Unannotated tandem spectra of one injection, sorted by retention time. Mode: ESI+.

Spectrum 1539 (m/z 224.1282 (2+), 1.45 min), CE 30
m/e;Rel. Int.
58.065;0.071
60.081;0.041
69.070;0.014
72.081;0.014
74.060;0.014
79.054;0.025
84.044;0.011
84.081;0.049
86.096;0.079
93.070;0.079
121.065;0.096
129.102;0.083
138.972;0.013
155.974;0.016
156.983;0.021
165.055;0.355
178.072;0.081
182.962;0.016
200.972;0.029
224.128;1.000

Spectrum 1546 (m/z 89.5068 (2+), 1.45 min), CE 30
m/e;Rel. Int.
42.034;0.182
44.049;0.197
68.993;0.112
77.999;1.000
78.500;0.037
82.997;0.146
87.004;0.698
87.505;0.037
89.507;0.061
98.512;0.042
113.964;0.569
131.975;0.072

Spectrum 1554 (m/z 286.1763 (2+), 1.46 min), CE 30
m/e;Rel. Int.
70.065;0.884
72.081;0.103
84.044;0.034
84.081;0.059
86.096;0.142
112.051;0.041
129.102;0.044
140.071;0.033
169.134;1.000
187.108;0.104
189.124;0.110
197.129;0.368
262.988;0.040
286.180;0.099

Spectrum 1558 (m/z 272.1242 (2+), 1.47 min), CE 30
m/e;Rel. Int.
70.065;1.000
72.081;0.118
84.045;0.083
86.060;0.135
86.096;0.094
90.055;0.134
96.045;0.033
102.055;0.150
124.039;0.050
127.050;0.037
127.087;0.059
129.102;0.039
141.066;0.215
143.082;0.104
155.082;0.104
159.076;0.279
171.076;0.345
173.092;0.034
175.119;0.071
187.073;0.117
187.108;0.315
225.088;0.032
226.119;0.147
228.098;0.049
244.129;0.080
357.139;0.088

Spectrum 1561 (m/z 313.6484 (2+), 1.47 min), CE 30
m/e;Rel. Int.
70.065;0.312
72.081;1.000
84.044;0.103
86.097;0.084
101.071;0.052
106.050;0.123
110.071;0.182
116.071;0.052
118.086;0.388
127.086;0.045
129.102;0.257
130.050;0.065
155.082;0.035
167.093;0.088
171.113;0.094
175.107;0.125
178.061;0.085
181.098;0.085
195.089;0.282
199.108;0.086
209.092;0.107
224.995;0.054
241.027;0.114
264.146;0.051
267.006;0.167
295.003;0.054
306.120;0.035
324.132;0.091
325.148;0.039
381.151;0.067
393.151;0.035
400.233;0.050
424.194;0.034
452.183;0.052
481.218;0.060
509.211;0.068

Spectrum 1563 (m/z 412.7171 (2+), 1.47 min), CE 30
m/e;Rel. Int.
101.071;0.694
127.086;0.261
129.066;0.295
129.102;0.523
136.076;0.274
141.102;0.373
143.081;0.389
155.082;0.571
159.077;0.112
169.097;0.374
171.076;0.523
187.108;1.000
192.102;0.158
226.118;0.420
226.155;0.197
237.123;0.221
244.129;0.773
249.109;0.126
263.653;0.425
283.177;0.108
301.186;0.237
311.172;0.141
315.166;0.112
320.176;0.158
325.152;0.156
348.687;0.544
349.190;0.179
358.208;0.300
396.188;0.483
429.244;0.163
526.297;0.573
583.320;0.552
584.324;0.109
639.347;0.171
696.368;0.385
697.374;0.117

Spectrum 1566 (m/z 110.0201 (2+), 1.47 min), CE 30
m/e;Rel. Int.
68.993;0.081
77.999;1.000
78.500;0.051
82.997;0.036
87.004;0.797
87.505;0.048
88.004;0.046
89.507;0.406
98.512;0.274
99.512;0.032
113.964;0.364
131.974;0.089

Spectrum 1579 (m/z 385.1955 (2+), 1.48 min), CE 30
m/e;Rel. Int.
84.081;0.123
86.060;0.385
101.071;0.681
127.050;0.363
127.087;0.291
129.066;0.321
129.103;0.161
143.082;0.124
155.081;0.208
159.076;0.316
171.077;0.163
173.056;0.540
187.072;0.116
198.088;0.140
210.087;0.116
226.156;0.117
235.142;0.216
235.644;0.125
244.165;0.447
249.145;0.301
255.109;0.149
301.187;0.629
320.677;0.313
329.193;0.142
372.223;0.164
400.229;0.133
469.277;0.513
470.283;0.181
497.282;0.177
526.298;1.000
527.303;0.395
554.306;0.131
597.337;0.469
598.339;0.125
640.352;0.141
641.342;0.231

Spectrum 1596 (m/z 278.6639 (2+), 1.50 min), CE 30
m/e;Rel. Int.
70.065;0.130
72.081;1.000
73.084;0.032
101.071;0.663
127.086;0.039
129.066;0.214
129.102;0.033
143.118;0.079
155.081;0.036
157.097;0.034
158.092;0.030
166.053;0.040
175.119;0.223
255.145;0.115
272.172;0.113
312.166;0.124
329.193;0.637
330.195;0.082
411.237;0.043
428.262;0.406
429.264;0.053

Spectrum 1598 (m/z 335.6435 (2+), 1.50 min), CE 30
m/e;Rel. Int.
72.081;0.042
75.055;0.042
76.039;0.537
84.044;0.050
84.081;0.040
86.096;0.422
88.039;0.296
102.055;0.039
110.071;0.351
129.102;0.062
145.061;0.795
164.083;0.090
167.093;0.235
173.057;0.042
178.061;0.280
189.087;0.063
190.091;0.041
191.066;1.000
192.070;0.054
195.088;0.627
196.090;0.057
217.612;0.073
226.617;0.254
227.117;0.040
235.156;0.060
252.110;0.039
263.150;0.170
292.104;0.067
310.116;0.073
332.098;0.053
349.126;0.122
367.136;0.226
417.186;0.043
452.226;0.137
462.210;0.040
480.218;0.157

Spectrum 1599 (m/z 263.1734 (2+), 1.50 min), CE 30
m/e;Rel. Int.
70.065;0.400
72.081;0.036
84.044;0.041
84.081;0.121
86.096;1.000
87.100;0.045
98.060;0.037
120.081;0.053
126.055;0.070
129.102;0.098
130.087;0.040
147.113;0.142
157.134;0.824
158.137;0.050
171.113;0.058
185.129;0.053
195.112;0.038
226.156;0.104
244.133;0.030
244.166;0.681
245.169;0.077
341.219;0.450
342.220;0.058

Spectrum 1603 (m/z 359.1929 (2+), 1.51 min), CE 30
m/e;Rel. Int.
84.081;0.044
86.060;0.085
86.096;0.109
101.071;0.057
127.087;0.055
129.066;0.034
129.102;0.076
147.077;0.048
155.081;0.165
157.097;0.070
171.076;0.097
185.092;0.062
203.103;1.000
227.139;0.042
242.114;0.101
246.109;0.441
260.124;0.392
329.194;0.042
359.195;0.094
428.261;0.033

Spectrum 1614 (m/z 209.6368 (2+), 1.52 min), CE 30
m/e;Rel. Int.
56.050;0.055
60.045;0.097
70.029;0.037
70.065;0.091
72.081;0.041
74.060;0.202
84.044;0.064
84.081;0.206
86.096;0.511
87.100;0.033
110.071;0.039
120.081;0.035
121.065;0.122
129.102;0.546
130.106;0.033
132.102;0.052
143.597;0.031
156.076;0.099
181.097;1.000
182.100;0.078
186.124;0.178
218.151;0.040
225.135;0.036
233.147;0.031
237.160;0.039
287.172;0.044
304.160;0.034

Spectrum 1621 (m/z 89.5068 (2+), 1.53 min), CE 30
m/e;Rel. Int.
42.034;0.183
44.050;0.132
68.994;0.109
77.999;1.000
78.500;0.038
82.997;0.149
87.004;0.624
87.505;0.036
89.507;0.057
98.512;0.037
113.964;0.578
131.975;0.060

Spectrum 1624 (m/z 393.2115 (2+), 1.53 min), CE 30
m/e;Rel. Int.
84.081;0.204
86.060;0.796
86.097;0.103
99.055;0.393
117.066;0.497
127.086;0.072
129.066;0.058
129.103;0.151
130.086;0.066
143.082;0.136
145.061;0.357
147.113;0.113
155.081;0.095
166.054;0.082
171.077;0.212
188.103;0.054
200.140;0.084
226.155;0.065
242.114;0.263
244.134;0.060
244.165;0.212
299.135;0.075
301.187;0.519
302.191;0.066
313.187;0.099
321.185;1.000
321.685;0.242
341.184;0.058
370.208;0.129
398.203;0.161
400.256;0.197
471.293;0.133
528.314;0.567
529.317;0.124
641.363;0.501
642.364;0.105

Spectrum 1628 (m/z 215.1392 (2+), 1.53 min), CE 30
m/e;Rel. Int.
70.065;0.198
72.081;0.700
74.060;0.036
86.097;0.074
116.071;1.000
175.119;0.043
215.139;0.181
329.194;0.076

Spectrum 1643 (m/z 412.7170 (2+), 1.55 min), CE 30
m/e;Rel. Int.
101.071;1.000
102.055;0.170
127.086;0.378
129.066;0.452
129.102;0.813
141.066;0.222
141.102;0.429
143.081;0.551
155.081;0.577
159.077;0.217
169.097;0.423
171.076;0.652
187.108;0.936
226.118;0.562
226.156;0.275
244.129;0.837
263.653;0.607
264.154;0.206
283.177;0.206
301.187;0.359
320.176;0.456
325.152;0.220
339.165;0.184
348.688;0.913
349.188;0.254
358.210;0.348
396.188;0.633
429.246;0.282
469.276;0.178
493.238;0.154
526.300;0.724
583.318;0.649
584.322;0.201
639.348;0.259
696.367;0.543
697.373;0.170

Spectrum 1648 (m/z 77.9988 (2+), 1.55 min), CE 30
m/e;Rel. Int.
43.771;0.708
47.787;0.633
48.672;0.627
54.164;0.646
58.640;0.596
62.144;0.781
77.999;0.996
81.862;0.716
87.004;1.000
113.964;0.955
147.770;0.896

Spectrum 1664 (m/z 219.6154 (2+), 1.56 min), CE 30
m/e;Rel. Int.
72.081;0.071
74.060;0.106
84.044;0.037
84.081;0.291
86.096;0.104
120.081;1.000
121.084;0.078
129.102;0.046
130.592;0.060
137.108;0.049
166.087;0.089
176.092;0.066
179.118;0.035
210.113;0.040
227.139;0.039
228.123;0.298
229.127;0.037

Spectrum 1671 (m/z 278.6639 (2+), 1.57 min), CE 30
m/e;Rel. Int.
70.065;0.159
72.081;1.000
86.096;0.036
101.071;0.581
115.087;0.031
127.087;0.051
129.066;0.226
129.103;0.058
143.118;0.072
155.082;0.042
157.097;0.044
175.119;0.214
212.140;0.030
215.114;0.033
255.145;0.115
272.172;0.111
312.167;0.129
329.193;0.632
330.197;0.104
411.234;0.041
428.262;0.343
429.264;0.073
485.282;0.052

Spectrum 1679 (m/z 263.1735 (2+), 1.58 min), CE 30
m/e;Rel. Int.
60.044;0.037
70.065;0.372
72.081;0.079
84.081;0.091
86.096;1.000
87.100;0.045
120.081;0.032
126.055;0.055
129.102;0.139
130.087;0.038
136.075;0.037
147.113;0.156
157.134;0.789
158.137;0.053
171.113;0.041
185.129;0.077
213.125;0.032
226.155;0.079
244.166;0.639
245.169;0.060
341.219;0.393
342.220;0.075

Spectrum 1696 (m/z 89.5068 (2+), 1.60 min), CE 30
m/e;Rel. Int.
42.034;0.165
44.050;0.171
68.994;0.100
77.999;1.000
78.500;0.044
82.997;0.150
87.004;0.651
87.505;0.039
89.507;0.073
98.512;0.033
113.964;0.548
131.974;0.067

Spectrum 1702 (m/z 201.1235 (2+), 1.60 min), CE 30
m/e;Rel. Int.
56.050;0.054
58.065;0.043
70.029;0.031
70.065;0.391
72.081;0.233
84.044;0.052
84.081;0.081
85.052;0.120
86.060;0.064
86.096;0.577
98.096;0.042
104.066;0.053
110.071;0.036
113.047;0.048
113.071;0.036
116.071;0.096
127.087;0.363
127.123;0.112
129.102;0.137
138.091;0.041
141.066;0.079
141.102;0.107
155.083;0.055
155.118;1.000
156.077;0.125
156.101;0.137
156.983;0.035
168.053;0.082
172.121;0.053
173.092;0.101
173.129;0.122
183.113;0.425
184.098;0.042
184.119;0.048
201.123;0.591
288.203;0.052

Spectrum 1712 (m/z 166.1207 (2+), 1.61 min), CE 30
m/e;Rel. Int.
70.065;0.035
74.024;0.058
84.081;1.000
85.084;0.055
86.096;0.556
87.044;0.049
87.100;0.031
101.107;0.034
110.071;0.043
111.092;0.059
120.081;0.458
129.102;0.816
130.086;0.056
130.106;0.050
132.102;0.099
138.055;0.031
139.086;0.153
142.967;0.152
147.113;0.142
243.170;0.162
260.197;0.171

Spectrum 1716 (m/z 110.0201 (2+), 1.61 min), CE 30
m/e;Rel. Int.
68.993;0.079
77.999;1.000
78.500;0.047
87.004;0.831
87.505;0.053
88.004;0.039
89.507;0.410
90.008;0.034
98.512;0.275
113.964;0.368
131.974;0.092

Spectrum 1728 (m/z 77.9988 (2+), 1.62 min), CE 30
m/e;Rel. Int.
62.899;0.550
77.999;0.974
80.613;0.546
87.004;1.000
92.778;0.541
98.009;0.642
113.964;0.929

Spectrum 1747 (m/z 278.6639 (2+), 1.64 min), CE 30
m/e;Rel. Int.
70.065;0.353
72.081;1.000
73.085;0.052
84.045;0.033
84.081;0.040
86.097;0.243
87.100;0.036
101.071;0.521
112.088;0.036
127.086;0.047
129.066;0.167
129.102;0.096
130.050;0.064
143.118;0.097
149.024;0.098
155.082;0.054
158.092;0.037
166.053;0.373
175.119;0.203
180.102;0.046
211.078;0.033
212.140;0.032
215.116;0.038
215.138;0.138
226.934;0.041
235.016;0.053
253.030;0.159
255.145;0.094
272.172;0.076
312.168;0.117
329.193;0.601
330.195;0.086
428.262;0.305
429.263;0.079
485.288;0.051

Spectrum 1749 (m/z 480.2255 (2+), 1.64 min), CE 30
m/e;Rel. Int.
101.071;0.621
110.071;0.176
118.086;0.074
127.051;0.140
127.087;0.077
129.066;0.441
129.102;0.583
145.061;0.247
155.082;0.163
171.077;0.136
173.056;0.599
186.124;0.179
195.088;0.163
198.087;0.084
199.071;0.207
216.098;0.158
244.093;0.194
255.108;0.093
270.107;0.075
294.653;0.427
295.155;0.102
299.171;0.917
301.113;0.073
326.147;0.117
367.134;0.083
396.190;0.072
414.201;0.370
418.231;0.189
452.226;0.122
471.223;0.096
475.250;0.128
480.224;0.110
570.287;0.195
588.299;1.000
589.304;0.202
659.338;0.136

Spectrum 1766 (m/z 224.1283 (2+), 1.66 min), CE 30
m/e;Rel. Int.
58.065;0.071
60.081;0.050
72.081;0.022
79.054;0.025
84.045;0.017
84.081;0.037
86.096;0.075
93.070;0.065
121.065;0.087
129.102;0.069
134.060;0.014
147.113;0.011
155.975;0.013
156.983;0.021
165.055;0.335
182.962;0.011
200.972;0.030
224.128;1.000

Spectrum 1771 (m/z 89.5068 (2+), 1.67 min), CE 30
m/e;Rel. Int.
42.034;0.164
44.049;0.138
68.994;0.121
77.999;1.000
78.501;0.036
82.997;0.136
87.004;0.684
87.506;0.034
89.507;0.051
98.512;0.036
113.964;0.547
131.975;0.074

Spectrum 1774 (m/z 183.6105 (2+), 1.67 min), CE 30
m/e;Rel. Int.
69.070;0.145
70.065;0.206
86.096;1.000
87.100;0.053
110.071;0.562
111.075;0.031
116.071;0.239
117.980;0.051
138.066;0.068
143.959;0.030
156.077;0.113
166.061;0.064
235.119;0.540
236.122;0.062
253.130;0.172

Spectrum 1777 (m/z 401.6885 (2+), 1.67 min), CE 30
m/e;Rel. Int.
86.060;0.081
86.097;0.114
127.087;0.148
129.102;0.112
147.077;0.063
155.082;0.261
169.098;0.045
173.091;0.049
187.108;0.967
188.112;0.056
226.119;0.064
227.123;0.045
244.129;0.329
245.133;0.261
272.137;0.063
284.143;0.060
299.633;0.048
301.151;0.063
302.152;0.110
317.114;0.190
430.205;0.071
458.201;0.137
487.227;0.090
501.241;0.061
515.222;0.078
531.254;0.097
541.239;0.065
544.283;0.098
559.249;0.079
572.239;0.161
588.275;0.135
598.259;0.146
599.253;0.052
616.143;0.050
616.269;1.000
617.269;0.181

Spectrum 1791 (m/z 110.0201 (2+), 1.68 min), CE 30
m/e;Rel. Int.
68.993;0.073
77.999;1.000
78.500;0.045
82.997;0.033
87.004;0.817
87.505;0.042
88.004;0.039
89.507;0.387
90.008;0.030
98.512;0.256
113.964;0.354
131.974;0.085

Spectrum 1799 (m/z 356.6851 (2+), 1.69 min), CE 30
m/e;Rel. Int.
84.081;0.105
86.060;0.074
86.096;0.072
110.071;0.119
113.071;0.052
127.087;0.118
129.066;0.037
129.102;0.188
136.075;0.035
141.066;0.042
142.050;0.118
147.113;0.081
155.082;0.112
159.076;1.000
160.080;0.049
169.061;0.043
171.077;0.039
187.071;0.263
187.106;0.118
225.098;0.051
226.120;0.048
226.155;0.107
229.154;0.060
235.142;0.161
235.646;0.039
244.134;0.049
244.165;0.283
260.125;0.078
301.187;0.328
372.225;0.131
469.276;0.210
470.278;0.034
526.298;0.665
527.301;0.124
597.338;0.169
598.338;0.036

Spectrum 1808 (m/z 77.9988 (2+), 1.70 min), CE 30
m/e;Rel. Int.
47.202;0.449
49.218;0.455
52.805;0.503
65.439;0.501
67.534;0.513
77.999;1.000
87.004;0.654
113.964;0.751

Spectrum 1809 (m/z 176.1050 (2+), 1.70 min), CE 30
m/e;Rel. Int.
76.040;0.117
84.044;0.032
84.081;0.767
86.096;0.031
87.044;0.038
88.047;0.030
101.107;0.060
114.972;0.085
120.081;0.990
121.084;0.096
129.102;1.000
130.065;0.043
130.105;0.057
139.086;0.032
147.113;0.054
149.023;0.077
158.962;0.031
166.086;0.118
186.125;0.042
277.155;0.044
294.182;0.058

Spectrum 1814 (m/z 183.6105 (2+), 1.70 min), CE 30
m/e;Rel. Int.
56.049;0.095
60.044;0.039
69.070;0.064
70.065;0.325
74.060;0.117
84.045;0.144
86.060;0.244
86.096;0.709
87.100;0.076
99.969;0.146
110.071;0.355
111.075;0.043
112.976;0.066
113.964;0.078
114.055;0.185
116.070;0.041
116.972;0.074
117.980;1.000
125.071;0.062
127.975;0.144
139.087;0.135
139.988;0.092
140.995;0.039
143.935;0.069
143.959;0.313
143.987;0.045
156.077;0.057
157.097;0.200
157.134;0.042
161.945;0.093
161.970;0.140
167.081;0.087
186.058;0.052
193.108;0.085
221.104;0.057
269.162;0.100

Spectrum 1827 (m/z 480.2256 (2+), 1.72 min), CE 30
m/e;Rel. Int.
101.071;0.706
118.087;0.085
127.050;0.140
129.066;0.403
129.102;0.556
145.061;0.252
155.082;0.098
171.077;0.073
173.056;0.553
186.124;0.249
198.088;0.061
199.071;0.205
216.097;0.114
244.093;0.218
269.124;0.085
270.109;0.070
290.134;0.058
294.653;0.480
295.154;0.091
299.172;0.711
300.176;0.091
301.114;0.091
326.146;0.094
344.157;0.075
370.208;0.061
414.199;0.216
418.231;0.168
471.220;0.123
475.249;0.117
489.231;0.067
570.289;0.239
571.289;0.068
588.299;1.000
589.300;0.230
659.342;0.095
716.361;0.084

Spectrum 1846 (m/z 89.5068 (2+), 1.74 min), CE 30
m/e;Rel. Int.
42.034;0.183
44.049;0.131
68.993;0.117
77.999;1.000
78.500;0.042
82.997;0.153
87.004;0.707
87.505;0.038
89.507;0.064
113.964;0.603
131.974;0.076

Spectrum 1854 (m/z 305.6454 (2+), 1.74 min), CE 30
m/e;Rel. Int.
68.049;0.050
70.065;1.000
71.069;0.046
72.081;0.113
84.045;0.178
84.081;0.080
86.060;0.748
86.096;0.219
110.071;0.180
116.071;0.063
120.081;0.079
127.086;0.314
129.102;0.089
143.118;0.049
155.081;0.320
159.077;0.068
159.113;0.075
160.079;0.086
167.082;0.064
169.135;0.040
171.077;0.074
173.128;0.323
189.087;0.456
201.124;0.071
205.118;0.045
215.141;0.071
235.871;0.041
240.132;0.043
253.878;0.047
268.130;0.106
286.140;0.127
297.156;0.077
325.100;0.043
325.150;0.350
326.155;0.055
422.202;0.119

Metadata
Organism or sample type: Lacticaseibacillus casei
Instrument: Thermo Orbitrap Exploris 120
Dose: 1.5 mM
Genotype: evolved strain
Time: 2 hours
Medium: MRS
Treatment: hydrogen peroxide oxidative stress
Material: bacterial cells
Method: positive ion mode, reversed phase
Study: Study on the metabolic pathways of evolutionary Lacticaseibacillus casei and wild-type Lacticaseibacillus casei under oxidative stress
Repository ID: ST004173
